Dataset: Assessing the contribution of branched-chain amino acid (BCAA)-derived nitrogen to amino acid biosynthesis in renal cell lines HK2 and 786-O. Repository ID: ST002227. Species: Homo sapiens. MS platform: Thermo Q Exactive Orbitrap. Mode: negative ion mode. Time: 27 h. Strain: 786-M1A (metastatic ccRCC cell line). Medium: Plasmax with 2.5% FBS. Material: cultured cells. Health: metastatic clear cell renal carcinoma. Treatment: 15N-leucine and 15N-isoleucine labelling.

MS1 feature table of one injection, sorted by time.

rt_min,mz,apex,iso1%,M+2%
11.29,96.977,3.5e5,-,-
11.29,292.891,1.3e5,-,-
11.29,152.011,8.4e4,-,-
11.29,116.959,7.9e4,-,-
11.29,219.166,7.2e4,-,-
11.29,236.952,6.0e4,-,-
11.29,172.951,6.0e4,-,-
11.29,370.868,4.9e4,-,-
11.31,145.014,2.9e5,-,-
11.31,94.993,1.3e5,-,-
11.31,400.867,7.8e4,-,-
11.31,167.057,6.2e4,-,-
11.33,146.965,4.0e5,-,-
11.33,294.903,1.2e5,-,-
11.33,300.048,1.0e5,-,-
11.33,78.959,9.6e4,-,-
11.33,122.985,8.8e4,-,-
11.33,245.062,6.1e4,-,-
11.33,391.907,5.7e4,-,-
11.33,229.082,5.3e4,-,-
11.35,171.006,4.9e5,-,-
11.35,262.907,1.2e5,-,-
11.35,394.850,8.5e4,-,-
11.35,277.144,6.5e4,-,-
11.37,103.040,2.0e5,-,-
11.37,219.186,8.2e4,-,-
11.39,103.003,1.3e5,-,-
11.39,253.049,1.2e5,-,-
11.39,172.142,6.2e4,-,-
11.41,334.895,1.1e5,-,-
11.41,228.064,5.0e4,-,-
11.43,193.035,7.1e5,7,-
11.43,99.008,3.2e5,-,-
11.43,284.267,5.1e4,-,-
11.45,166.996,1.5e5,-,-
11.45,227.936,9.8e4,-,-
11.45,239.016,8.6e4,-,-
11.45,280.103,8.3e4,21,-
11.45,179.029,6.3e4,-,-
11.45,180.812,6.0e4,-,-
11.45,323.028,5.4e4,-,-
11.45,131.071,4.9e4,-,-
11.47,134.047,4.2e5,-,-
11.47,344.975,1.2e5,-,-
11.47,206.988,5.5e4,-,-
11.50,487.099,2.7e5,22,-
11.50,396.956,6.4e4,-,-
11.50,171.041,5.4e4,-,-
11.50,205.052,5.2e4,-,-
11.50,203.067,5.1e4,-,-
11.52,168.990,7.5e5,8,-
11.52,129.092,5.5e5,-,-
11.52,99.008,4.2e5,-,-
11.52,258.037,1.9e5,-,-
11.52,179.045,1.4e5,-,-
11.52,151.039,1.4e5,-,-
11.52,219.048,1.0e5,-,-
11.52,257.033,8.5e4,-,-
11.52,259.022,7.8e4,-,-
11.52,223.045,6.0e4,-,-
11.52,222.061,5.3e4,-,-
11.52,206.066,5.2e4,-,-
11.52,346.994,4.8e4,-,-
11.54,103.999,5.5e5,-,-
11.54,201.037,4.0e5,-,-
11.54,125.024,2.5e5,-,-
11.54,225.061,2.2e5,-,-
11.54,239.022,1.9e5,-,-
11.54,141.019,1.8e5,-,-
11.54,349.161,1.6e5,-,-
11.54,241.030,1.6e5,-,-
11.54,239.076,1.6e5,-,-
11.54,245.027,1.0e5,-,-
11.54,307.001,6.5e4,-,-
11.54,284.098,5.7e4,-,-
11.56,84.009,6.4e5,-,-
11.56,258.981,5.6e5,8,100
11.56,429.057,4.3e5,14,-
11.56,417.187,3.9e5,21,-
11.56,278.980,3.8e5,-,-
11.56,125.900,3.4e5,-,-
11.56,135.045,2.3e5,-,-
11.56,367.104,2.1e5,-,-
11.56,235.013,2.0e5,-,-
11.56,263.038,1.9e5,-,-
11.56,283.029,1.7e5,-,-
11.56,240.143,1.1e5,-,-
11.56,143.034,9.7e4,-,-
11.56,156.066,7.7e4,-,-
11.56,144.030,5.8e4,-,-
11.56,260.128,5.8e4,-,-
11.56,227.128,5.7e4,-,-
11.56,144.996,5.4e4,-,-
11.56,191.055,5.2e4,-,-
11.56,139.023,5.1e4,-,-
11.58,102.056,4.9e5,-,-
11.58,128.035,3.6e5,-,-
11.58,159.029,9.9e4,-,-
11.58,177.040,9.4e4,-,-
11.58,174.946,6.0e4,-,-
